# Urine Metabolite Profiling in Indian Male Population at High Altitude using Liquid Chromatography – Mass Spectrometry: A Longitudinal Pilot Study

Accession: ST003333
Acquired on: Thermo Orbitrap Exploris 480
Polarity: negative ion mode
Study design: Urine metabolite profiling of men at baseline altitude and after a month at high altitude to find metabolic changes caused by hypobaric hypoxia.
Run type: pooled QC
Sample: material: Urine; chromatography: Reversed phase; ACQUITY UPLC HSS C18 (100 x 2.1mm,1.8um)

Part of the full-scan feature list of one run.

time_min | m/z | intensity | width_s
10.32 | 172.991 | 4.9e6 | 5
10.32 | 203.001 | 3.7e6 | 6
10.32 | 188.986 | 3.2e6 | 10
10.32 | 132.868 | 2.5e6 | 17
10.32 | 273.007 | 2.5e6 | 7
10.35 | 212.978 | 6.8e6 | 15
10.38 | 135.894 | 4.7e6 | 3
10.38 | 128.035 | 3.0e6 | 16
10.43 | 172.842 | 2.1e6 | 10
10.45 | 155.865 | 1.1e7 | 9
10.45 | 154.868 | 2.3e6 | 13
10.46 | 153.868 | 1.7e7 | 23
10.46 | 116.928 | 3.8e6 | 16
10.48 | 112.985 | 2.4e6 | 11
10.50 | 444.104 | 4.1e6 | 6
10.50 | 402.162 | 4.0e6 | 7
10.50 | 383.188 | 3.4e6 | 5
10.51 | 168.989 | 1.6e7 | 14
10.54 | 196.995 | 4.7e6 | 3
10.58 | 136.891 | 1.3e7 | 17
10.58 | 196.996 | 8.7e6 | 8
10.58 | 135.894 | 4.8e6 | 15
10.58 | 172.842 | 2.8e6 | 10
10.58 | 167.836 | 2.7e6 | 7
10.58 | 174.839 | 2.4e6 | 18
10.58 | 132.868 | 2.2e6 | 16
10.59 | 100.933 | 1.9e7 | 4
10.59 | 195.999 | 4.0e6 | 6
10.64 | 112.985 | 2.3e6 | 7
10.66 | 101.934 | 2.9e6 | 6
10.66 | 132.923 | 2.2e6 | 16
10.69 | 135.894 | 2.5e6 | 20
10.72 | 144.923 | 5.1e6 | 6
10.72 | 112.985 | 2.7e6 | 8
10.76 | 193.815 | 3.2e6 | 10
10.77 | 153.868 | 6.3e6 | 4
10.80 | 132.923 | 2.5e6 | 13
10.82 | 201.801 | 5.6e6 | 11
10.84 | 168.989 | 1.2e7 | 12
10.84 | 136.891 | 5.9e6 | 9
